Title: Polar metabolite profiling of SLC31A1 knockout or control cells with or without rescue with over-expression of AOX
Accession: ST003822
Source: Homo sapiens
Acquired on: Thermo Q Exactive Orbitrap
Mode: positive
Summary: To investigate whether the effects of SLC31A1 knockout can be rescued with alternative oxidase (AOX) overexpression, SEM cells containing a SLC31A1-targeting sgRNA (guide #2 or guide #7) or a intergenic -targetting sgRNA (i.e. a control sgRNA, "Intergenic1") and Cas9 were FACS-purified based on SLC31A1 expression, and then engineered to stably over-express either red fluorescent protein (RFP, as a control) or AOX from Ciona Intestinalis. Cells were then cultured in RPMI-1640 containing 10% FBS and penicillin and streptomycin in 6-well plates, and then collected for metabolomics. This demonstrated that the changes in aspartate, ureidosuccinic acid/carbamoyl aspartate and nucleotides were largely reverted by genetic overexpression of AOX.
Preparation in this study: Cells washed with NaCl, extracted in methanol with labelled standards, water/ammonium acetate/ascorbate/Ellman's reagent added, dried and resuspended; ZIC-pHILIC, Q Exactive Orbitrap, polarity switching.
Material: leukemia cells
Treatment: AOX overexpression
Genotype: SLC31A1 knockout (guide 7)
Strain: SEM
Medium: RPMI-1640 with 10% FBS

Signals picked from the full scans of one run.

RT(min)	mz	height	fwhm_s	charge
3.11	278.145	6.1e4	21	-
3.11	382.069	5.5e4	65	-
3.13	255.097	1.8e5	18	-
3.13	296.123	1.5e5	56	-
3.13	523.955	1.4e5	22	-
3.13	206.102	9.3e4	25	-
3.13	336.109	8.4e4	30	-
3.13	240.086	8.3e4	24	-
3.13	184.084	8.1e4	28	-
3.13	900.853	7.3e4	7	-
3.13	138.079	7.0e4	37	-
3.13	532.015	6.8e4	13	-
3.13	196.108	6.8e4	38	-
3.13	122.079	6.6e4	38	-
3.13	294.054	5.8e4	9	-
3.13	285.108	5.5e4	24	-
3.13	153.091	5.3e4	21	-
3.13	216.196	5.0e4	10	-
3.15	905.889	2.8e5	18	-
3.15	176.071	2.2e5	21	-
3.15	208.108	1.5e5	57	-
3.15	158.081	1.3e5	49	-
3.15	329.097	1.0e5	22	-
3.15	288.119	9.5e4	19	-
3.15	202.180	9.3e4	52	-
3.15	266.076	8.7e4	25	-
3.15	292.092	8.6e4	22	-
3.15	524.371	8.1e4	19	-
3.15	487.004	7.9e4	21	-
3.15	97.102	7.1e4	19	-
3.15	385.048	6.6e4	15	-
3.15	245.113	5.9e4	15	-
3.15	265.082	5.2e4	16	-
3.15	154.050	5.0e4	10	-
3.15	97.652	4.3e4	6	-
3.15	167.089	4.3e4	15	-
3.18	311.073	1.9e5	10	-
3.18	159.076	1.7e5	56	-
3.18	529.015	8.1e4	12	-
3.18	205.082	7.1e4	24	-
